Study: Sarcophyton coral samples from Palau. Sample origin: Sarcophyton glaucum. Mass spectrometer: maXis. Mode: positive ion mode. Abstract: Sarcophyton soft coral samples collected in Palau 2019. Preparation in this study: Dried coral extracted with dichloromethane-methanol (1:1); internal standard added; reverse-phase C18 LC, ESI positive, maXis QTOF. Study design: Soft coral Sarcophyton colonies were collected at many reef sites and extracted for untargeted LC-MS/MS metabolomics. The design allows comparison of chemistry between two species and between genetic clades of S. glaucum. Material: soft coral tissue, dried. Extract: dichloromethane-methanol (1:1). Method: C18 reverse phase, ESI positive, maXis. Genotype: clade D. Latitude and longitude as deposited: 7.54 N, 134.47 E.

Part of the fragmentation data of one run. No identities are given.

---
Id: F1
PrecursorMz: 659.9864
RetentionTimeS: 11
masses: [80.914,325.205,327.217,337.165,339.183,340.152,340.186,341.200,342.204,343.214,344.211,345.231,355.178,355.214,356.190,356.213,357.191,358.190,359.201,361.236]
heights: [3,12,9,4,73,4,21,100,30,23,4,12,28,27,9,11,19,4,10,3]

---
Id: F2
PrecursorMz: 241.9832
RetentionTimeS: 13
masses: [108.932,116.959,126.944,137.044,138.947,144.957,150.054,151.060,154.943,155.057,162.970,163.971,164.968,166.050,168.066,172.955,182.941,184.063,186.079,190.969,191.970,192.967,200.954,209.073,218.966,219.967,220.962,230.072]
heights: [21,9,17,33,14,17,17,9,20,11,43,10,11,8,9,18,16,26,100,40,10,12,23,9,48,9,11,29]

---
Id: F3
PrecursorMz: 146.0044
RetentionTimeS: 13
masses: [62.910,71.039,82.029,84.011,84.930,86.958,87.010,98.064,99.014,99.946,100.989,101.013,101.946,102.060,102.947,103.942,109.978,129.051,138.976,144.075]
heights: [9,5,7,10,4,5,12,8,7,13,6,6,9,15,7,6,9,13,6,100]

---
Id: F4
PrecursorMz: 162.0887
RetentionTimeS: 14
masses: [58.027,60.043,60.991,84.994,96.047,100.044,101.946,102.060,103.008,103.064,115.032,116.077,117.082,130.058,146.055,160.075,162.089]
heights: [1,1,2,2,1,1,1,17,3,1,1,11,2,2,1,1,100]

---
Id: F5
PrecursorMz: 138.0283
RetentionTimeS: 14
masses: [65.001,66.008,67.017,77.998,79.006,80.014,92.016,93.024,94.032,95.036,96.012,110.030,111.033,125.019,136.013,138.028]
heights: [4,1,1,11,6,1,40,16,52,4,6,13,1,3,3,100]

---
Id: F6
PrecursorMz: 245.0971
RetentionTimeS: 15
masses: [110.029,118.094,136.037,137.044,138.029,138.052,149.046,150.054,151.061,153.041,155.033,155.057,163.063,166.052,168.066,169.050,183.055,184.063,185.070,186.078,187.082,197.071,198.060,199.052,199.088,209.074,230.072,245.097]
heights: [5,4,5,29,5,7,3,18,9,4,4,7,7,5,6,4,5,23,6,100,7,3,4,5,6,11,29,45]

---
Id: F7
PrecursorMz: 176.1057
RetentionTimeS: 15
masses: [71.012,75.008,82.031,83.013,83.038,84.044,84.995,87.009,87.033,88.989,92.866,96.050,98.065,99.068,102.024,112.086,114.062,115.064,117.026,121.911,127.036,128.079,129.082,142.061,144.076,174.090,176.105]
heights: [3,3,5,3,13,3,11,3,3,4,2,2,17,3,3,2,30,2,10,2,5,15,2,7,3,100,31]

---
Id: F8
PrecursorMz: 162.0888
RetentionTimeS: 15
masses: [58.028,59.036,60.042,60.992,70.028,70.975,75.007,84.993,86.026,96.048,101.027,102.060,103.007,103.063,103.945,109.003,114.062,115.036,116.077,119.058,130.060,160.073,162.089]
heights: [2,1,1,2,1,1,1,2,1,1,1,19,3,1,1,1,1,1,15,1,2,2,100]

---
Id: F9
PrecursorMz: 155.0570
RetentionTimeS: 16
masses: [68.012,95.028,109.045,110.053,111.059,137.044,155.057]
heights: [4,22,100,64,7,11,44]

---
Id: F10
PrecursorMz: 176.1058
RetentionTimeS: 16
masses: [60.043,71.023,72.044,75.006,83.038,84.045,84.993,88.992,96.048,98.063,102.024,102.060,104.018,111.016,114.061,115.064,121.060,127.036,128.080,130.059,130.949,141.959,142.060,142.102,144.067,157.943,174.090,176.107]
heights: [6,5,3,3,9,7,19,4,3,11,5,7,5,3,22,3,3,10,19,4,3,3,7,4,3,3,100,13]

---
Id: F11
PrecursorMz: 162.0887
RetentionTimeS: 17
masses: [58.027,60.043,70.975,75.010,81.022,84.994,86.026,91.020,98.065,98.994,101.028,102.034,102.060,103.008,103.064,105.039,114.994,116.078,117.081,119.959,130.059,160.075,162.089]
heights: [3,1,2,1,1,3,2,2,1,1,4,1,19,4,2,1,1,15,1,1,1,2,100]

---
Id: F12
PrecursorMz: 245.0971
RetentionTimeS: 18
masses: [102.059,110.029,126.027,136.037,137.044,138.027,138.053,149.047,150.054,151.059,153.044,155.057,163.063,166.048,167.059,168.067,169.050,183.056,184.062,185.070,186.079,187.083,194.050,199.052,199.089,209.072,230.073,245.096]
heights: [4,5,4,4,32,6,6,4,19,7,4,11,9,6,4,7,6,8,18,7,100,6,5,8,8,8,34,52]

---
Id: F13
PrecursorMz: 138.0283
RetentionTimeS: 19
masses: [63.960,65.001,65.998,66.008,77.997,78.989,79.006,80.016,91.021,92.016,93.024,94.032,95.033,96.012,106.001,106.035,110.030,119.008,125.020,136.014,138.028]
heights: [2,3,1,1,10,2,6,2,2,45,20,43,5,11,2,1,11,2,2,2,100]

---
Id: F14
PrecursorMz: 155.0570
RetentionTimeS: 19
masses: [68.011,95.028,109.045,110.053,111.060,137.044,155.057]
heights: [3,21,100,56,9,13,48]

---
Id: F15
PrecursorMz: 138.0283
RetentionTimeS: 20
masses: [65.001,77.998,79.007,80.015,92.016,93.022,94.004,94.032,95.038,96.012,97.009,105.996,108.015,110.029,120.013,120.052,125.019,136.011,138.028]
heights: [6,8,6,2,39,18,2,45,4,9,2,2,2,16,1,2,6,2,100]

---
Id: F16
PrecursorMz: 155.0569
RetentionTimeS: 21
masses: [68.013,72.901,95.027,96.032,109.045,110.053,111.060,137.045,155.057]
heights: [5,2,18,2,100,81,11,11,56]

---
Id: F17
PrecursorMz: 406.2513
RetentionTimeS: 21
masses: [105.039,117.041,121.034,121.073,133.073,135.054,137.067,147.056,149.072,151.050,157.077,159.058,161.073,163.052,175.053,185.077,187.091,189.070,189.107,215.045,225.110,241.102,374.222,389.146,389.184,390.261,404.235,406.252]
heights: [10,8,8,12,16,11,8,11,13,8,13,8,9,13,9,9,11,10,9,10,10,8,8,15,8,9,24,100]

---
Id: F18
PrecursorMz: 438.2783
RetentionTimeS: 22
masses: [125.031,128.035,131.058,133.039,133.074,135.053,145.075,147.053,151.049,153.067,155.059,159.056,161.070,165.068,173.072,175.088,215.090,275.139,373.155,390.222,392.231,406.257,407.198,419.158,421.177,436.227,436.267,438.280]
heights: [6,6,7,6,9,6,10,11,6,7,7,9,6,6,7,6,6,6,6,8,7,8,14,8,11,8,25,100]

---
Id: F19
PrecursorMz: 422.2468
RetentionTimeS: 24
masses: [95.016,121.037,125.031,129.042,131.056,133.074,135.054,137.035,139.049,143.061,147.055,149.071,157.077,161.071,163.051,171.059,175.090,177.067,347.144,359.178,374.224,391.163,393.180,403.163,405.182,420.234,420.273,422.246]
heights: [41,33,20,21,34,29,21,19,29,34,23,23,23,23,23,21,28,24,23,21,57,30,23,31,37,57,37,100]

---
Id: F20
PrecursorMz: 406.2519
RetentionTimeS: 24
masses: [95.016,107.054,109.034,119.060,123.051,133.074,137.033,143.060,145.076,149.073,151.049,157.078,163.052,173.110,175.054,177.068,203.087,217.102,249.129,251.110,265.122,375.166,387.167,388.201,389.182,404.183,404.234,406.252]
heights: [42,35,36,46,27,43,31,46,47,36,27,35,57,41,31,33,53,34,29,36,32,52,31,28,37,30,50,100]

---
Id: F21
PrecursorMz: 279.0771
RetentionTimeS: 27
masses: [65.001,92.016,93.021,95.027,107.030,108.014,109.017,110.029,122.043,123.051,124.059,125.061,155.987,156.990,186.012,187.014,204.024,205.027,213.095,214.097,279.077]
heights: [3,36,4,5,4,67,4,4,12,4,100,9,42,3,32,3,44,4,22,3,9]

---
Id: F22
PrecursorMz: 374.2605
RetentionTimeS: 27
masses: [93.037,95.017,109.034,117.041,119.056,121.072,123.016,125.031,131.059,133.038,133.075,135.052,135.091,137.032,141.042,143.060,145.075,147.056,151.049,161.071,169.077,175.053,185.112,187.090,191.049,239.087,253.104,359.173]
heights: [39,54,52,46,100,48,42,39,84,39,66,70,50,57,48,98,55,69,58,90,50,56,44,42,44,42,50,73]

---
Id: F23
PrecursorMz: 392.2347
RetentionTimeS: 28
masses: [91.021,93.036,95.017,95.053,105.039,107.054,119.058,121.036,131.057,135.090,143.059,145.075,147.055,157.077,159.056,159.094,161.071,163.051,165.068,169.077,171.093,175.053,175.087,187.055,189.070,390.185,390.254,392.236]
heights: [36,35,56,42,38,60,52,40,47,47,35,44,44,41,35,40,39,35,50,35,38,39,37,49,35,58,76,100]

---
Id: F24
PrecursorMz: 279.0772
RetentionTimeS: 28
masses: [84.927,91.021,92.016,93.022,95.027,95.052,105.040,107.054,108.014,109.017,110.030,117.041,122.043,123.052,124.059,125.062,147.092,155.987,156.987,161.072,186.012,196.065,204.024,205.024,213.095,214.096,279.078]
heights: [2,3,26,5,6,3,3,2,58,7,5,2,7,7,100,8,3,47,3,3,32,2,48,2,16,3,14]

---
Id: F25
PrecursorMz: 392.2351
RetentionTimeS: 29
masses: [93.035,95.017,107.054,109.035,119.057,128.033,131.059,133.074,135.054,137.033,145.075,155.060,157.076,159.057,161.074,171.094,175.056,175.088,197.075,199.092,203.086,225.110,249.132,333.160,373.156,375.165,390.187,390.254]
heights: [41,39,67,55,64,38,41,64,37,43,53,49,43,43,59,52,38,45,38,42,38,40,44,38,42,57,100,74]

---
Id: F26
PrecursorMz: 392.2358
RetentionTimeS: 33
masses: [93.037,95.017,105.039,119.056,131.059,133.075,135.053,137.033,143.059,147.054,157.078,159.056,159.091,163.052,169.078,175.051,175.090,177.068,203.048,203.086,215.088,251.110,265.126,346.192,361.155,375.171,390.188,390.253]
heights: [22,16,21,25,15,19,22,28,19,22,16,19,26,24,21,25,19,18,25,23,16,100,23,49,21,20,36,29]

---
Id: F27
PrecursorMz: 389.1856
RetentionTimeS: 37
masses: [95.016,105.039,119.057,143.059,145.075,147.055,151.049,157.077,159.057,159.090,161.036,163.048,169.077,171.095,173.074,183.097,187.053,205.065,217.066,331.143,343.137,346.189,359.177,371.174,373.158,373.187,387.167,389.185]
heights: [5,9,5,5,6,6,5,7,4,4,4,4,4,4,5,5,4,5,5,9,5,10,5,7,6,5,39,100]

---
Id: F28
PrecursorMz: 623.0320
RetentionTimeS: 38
masses: [125.963,289.929,307.139,331.944,333.940,351.951,353.944,393.964,413.973,415.965,455.982,457.977,475.990,477.986,540.004,541.008,558.015,559.017,623.031]
heights: [4,6,4,10,3,6,3,16,10,11,13,4,17,28,79,9,26,4,100]

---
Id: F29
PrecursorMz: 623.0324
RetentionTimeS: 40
masses: [269.923,289.932,307.141,331.943,351.950,393.964,395.960,413.969,415.965,455.982,457.977,475.990,477.986,540.003,541.006,558.015,623.033]
heights: [3,5,4,8,5,14,4,11,9,13,5,15,30,73,7,21,100]

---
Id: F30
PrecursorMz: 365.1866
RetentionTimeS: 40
masses: [93.037,105.039,107.054,109.035,117.040,119.056,121.036,121.072,123.051,131.057,133.073,135.053,143.060,145.075,147.055,149.072,151.050,157.077,159.054,159.092,161.072,163.052,165.066,169.077,173.073,175.054,177.068,365.185]
heights: [45,73,52,45,44,100,48,48,56,42,68,68,78,81,56,72,55,76,44,67,69,47,49,41,52,69,55,51]

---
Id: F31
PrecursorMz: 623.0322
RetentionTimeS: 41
masses: [289.931,291.929,331.944,351.949,393.965,413.970,415.966,455.983,457.981,475.991,477.986,540.004,541.007,558.017,623.032]
heights: [6,4,8,7,18,12,12,15,6,18,32,83,9,28,100]

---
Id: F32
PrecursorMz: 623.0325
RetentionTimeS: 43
masses: [269.920,289.931,290.914,291.927,329.947,331.943,333.938,351.949,353.947,393.964,395.960,413.970,415.966,455.983,457.979,475.991,477.986,478.987,540.005,541.009,558.016,623.033]
heights: [5,8,4,4,4,9,6,7,5,18,4,13,11,17,7,19,38,4,93,11,31,100]

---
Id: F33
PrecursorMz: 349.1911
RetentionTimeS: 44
masses: [79.019,91.021,95.017,105.040,107.055,109.034,119.056,121.036,123.052,131.058,133.074,135.053,143.059,145.076,147.055,147.091,149.034,149.071,157.078,159.055,159.092,161.072,163.049,171.092,173.073,175.090,187.090,349.187]
heights: [38,46,59,70,59,79,96,39,43,80,49,47,73,88,62,66,37,74,100,41,49,57,37,44,57,56,46,38]

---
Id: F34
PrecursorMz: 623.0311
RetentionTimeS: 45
masses: [289.931,331.944,351.952,353.948,393.965,413.970,415.966,455.983,457.978,475.987,477.986,540.003,541.007,558.014,623.032]
heights: [6,11,6,5,18,12,9,14,4,18,34,82,9,29,100]

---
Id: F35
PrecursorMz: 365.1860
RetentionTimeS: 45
masses: [93.037,95.017,105.038,107.056,109.034,119.057,121.071,129.042,131.058,133.073,135.054,143.059,145.076,147.054,147.091,149.071,151.051,157.078,159.054,159.091,161.072,165.067,173.073,175.054,175.091,177.067,189.070,365.185]
heights: [50,42,47,45,66,98,46,43,76,59,85,77,100,62,49,69,47,66,53,47,47,50,45,52,45,42,44,74]

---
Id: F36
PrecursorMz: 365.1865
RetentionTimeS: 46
masses: [91.021,93.036,105.039,107.055,109.035,117.040,119.057,123.052,131.058,133.074,135.053,143.060,145.075,147.056,149.072,151.050,157.077,159.055,159.093,161.071,169.078,173.075,175.054,183.095,187.090,199.091,363.169,365.183]
heights: [44,61,96,42,46,50,79,53,63,61,77,49,62,67,100,47,53,55,41,62,48,64,47,41,46,47,68,76]

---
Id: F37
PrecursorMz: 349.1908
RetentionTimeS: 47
masses: [91.021,93.037,95.017,105.039,107.056,109.035,117.040,119.057,121.037,121.072,131.058,133.074,135.053,143.060,145.075,149.071,151.051,157.076,161.073,163.052,165.069,169.078,171.094,173.074,175.089,177.069,187.092,189.070]
heights: [50,52,62,68,64,52,46,90,55,54,68,87,88,73,82,86,51,67,100,49,64,56,56,54,47,46,62,50]

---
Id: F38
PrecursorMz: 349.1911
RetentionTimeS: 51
masses: [91.021,93.036,105.039,107.055,109.035,119.056,121.072,123.051,131.059,133.073,135.054,143.060,145.075,147.055,147.091,149.071,157.077,159.059,159.093,161.071,163.051,163.087,169.078,171.095,173.073,175.089,185.075,187.092]
heights: [50,69,79,95,65,70,46,71,73,59,85,73,100,60,47,73,96,52,67,57,51,54,49,82,66,51,57,51]

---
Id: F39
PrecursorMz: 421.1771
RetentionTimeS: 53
masses: [98.065,105.039,119.056,133.073,161.071,166.063,175.054,175.089,191.047,251.109,277.088,317.159,333.158,357.125,359.138,359.178,373.152,373.190,375.172,387.170,389.187,391.168,391.202,401.183,403.168,419.163,419.197,421.179]
heights: [10,13,12,10,12,20,11,16,12,10,13,10,12,12,10,10,18,11,16,46,24,19,23,10,23,37,61,100]

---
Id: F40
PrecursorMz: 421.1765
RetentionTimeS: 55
masses: [107.056,131.059,135.053,145.078,149.033,165.067,166.063,167.066,173.072,175.089,275.078,287.108,331.143,358.228,359.172,361.157,361.192,363.174,373.150,376.239,387.170,389.184,391.168,391.200,405.178,419.161,419.197,421.180]
heights: [12,12,17,16,11,12,67,14,14,16,12,12,12,18,16,15,13,15,15,12,37,25,20,25,11,37,70,100]

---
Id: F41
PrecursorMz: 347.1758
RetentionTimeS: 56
masses: [93.037,95.018,105.039,107.055,109.034,119.057,131.058,133.073,135.053,143.061,145.076,147.054,149.072,151.049,155.060,157.076,159.056,159.092,161.072,163.051,169.078,171.094,173.074,175.051,175.089,177.070,199.091,225.110]
heights: [41,56,64,75,66,100,97,73,76,48,97,72,82,41,41,74,66,65,69,88,64,70,88,50,45,65,65,50]

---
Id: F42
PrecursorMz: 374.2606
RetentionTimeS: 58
masses: [93.037,95.017,105.038,107.054,117.041,121.072,131.060,133.074,135.054,145.076,155.060,157.078,159.056,159.094,163.052,166.063,173.074,175.088,177.069,181.077,187.090,189.070,191.083,213.108,311.191,356.248,372.177,374.260]
heights: [6,6,8,4,5,6,5,5,5,10,5,9,7,6,7,6,8,5,8,4,5,6,7,5,5,9,6,100]

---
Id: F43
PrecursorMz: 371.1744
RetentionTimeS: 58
masses: [93.036,95.054,105.039,109.033,119.056,121.075,133.074,135.054,147.053,149.072,157.076,159.055,159.090,163.050,166.061,169.079,171.094,173.073,175.053,187.051,189.069,191.083,213.108,311.186,359.181,369.158,369.194,371.174]
heights: [11,9,12,9,11,8,15,9,11,12,16,8,8,12,9,8,14,11,9,8,10,8,7,9,7,11,12,100]

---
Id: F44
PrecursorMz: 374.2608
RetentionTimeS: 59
masses: [91.022,95.016,105.039,107.055,109.071,119.055,131.058,133.073,143.060,145.076,147.054,149.072,159.054,163.052,166.063,171.094,173.075,173.109,175.089,177.069,187.090,191.087,213.109,317.162,357.194,359.172,372.176,374.261]
heights: [7,14,10,13,7,9,7,11,10,8,10,9,10,9,19,8,10,9,10,23,8,9,15,11,11,8,16,100]

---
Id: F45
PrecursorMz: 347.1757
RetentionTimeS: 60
masses: [93.037,105.038,107.054,109.036,119.056,121.073,131.058,133.074,135.053,142.051,143.059,145.075,147.055,149.072,151.049,157.077,159.057,159.093,161.072,163.052,169.078,171.094,173.073,175.091,177.068,183.095,185.074,199.091]
heights: [54,54,68,53,69,42,60,39,85,40,55,89,84,73,44,100,56,43,71,82,61,50,57,46,62,40,54,46]

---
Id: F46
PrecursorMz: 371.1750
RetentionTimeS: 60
masses: [93.037,99.011,105.037,107.054,109.036,119.057,121.035,121.072,131.059,133.072,145.075,147.092,155.063,157.076,159.056,163.054,166.063,169.077,171.093,173.072,177.070,184.103,189.070,197.109,199.091,354.167,369.162,371.174]
heights: [5,5,8,5,7,5,6,7,6,7,5,6,5,8,5,5,12,5,7,6,9,4,5,5,6,6,8,100]

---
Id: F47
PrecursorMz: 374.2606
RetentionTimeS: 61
masses: [93.038,95.017,105.039,109.072,121.072,123.052,131.058,133.074,145.075,147.091,149.072,157.076,159.095,161.071,163.049,166.064,169.076,171.094,173.072,173.106,177.067,183.093,187.090,195.093,317.160,359.174,372.177,374.260]
heights: [10,18,13,12,11,9,15,11,14,8,10,12,11,12,13,8,10,13,17,10,17,13,9,9,14,15,20,100]

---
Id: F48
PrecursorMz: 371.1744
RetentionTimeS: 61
masses: [93.037,105.039,107.016,107.055,119.058,133.074,135.049,137.032,137.070,143.059,144.069,145.077,147.054,155.061,157.077,166.066,169.076,171.092,175.051,177.070,185.114,189.066,259.115,343.177,353.163,355.175,369.162,371.173]
heights: [5,7,5,11,12,5,6,4,7,4,4,6,5,4,5,6,6,5,6,6,4,6,4,5,5,7,7,100]

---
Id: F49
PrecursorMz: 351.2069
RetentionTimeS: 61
masses: [91.021,105.039,107.055,109.035,109.071,119.056,121.072,123.052,131.059,133.074,135.054,143.060,145.076,147.056,147.090,149.071,155.061,157.077,159.056,159.092,161.072,169.077,171.095,173.073,175.089,177.068,209.111,349.153]
heights: [43,97,70,50,40,74,45,53,70,67,63,65,100,47,39,67,37,83,42,79,81,44,68,54,67,50,52,69]

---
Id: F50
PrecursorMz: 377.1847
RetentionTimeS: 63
masses: [93.037,109.035,119.057,131.057,133.073,135.053,145.075,147.054,149.070,157.077,159.091,161.071,163.052,171.094,175.053,177.066,181.078,185.112,187.093,189.073,199.093,339.184,357.157,359.174,360.176,375.169,375.205,377.185]
heights: [3,3,4,4,3,4,5,3,6,6,4,3,3,3,3,6,4,3,2,3,3,3,3,36,8,21,14,100]

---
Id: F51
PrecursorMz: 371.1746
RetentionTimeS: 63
masses: [95.016,105.040,119.057,123.052,133.039,133.076,135.054,136.060,139.011,149.033,149.070,157.077,163.049,163.089,171.057,185.077,187.088,189.068,195.090,225.110,259.115,287.110,303.083,327.142,333.158,369.158,369.197,371.174]
heights: [4,7,8,4,3,4,3,3,3,4,5,5,3,3,3,3,3,3,3,3,3,3,3,4,3,7,7,100]
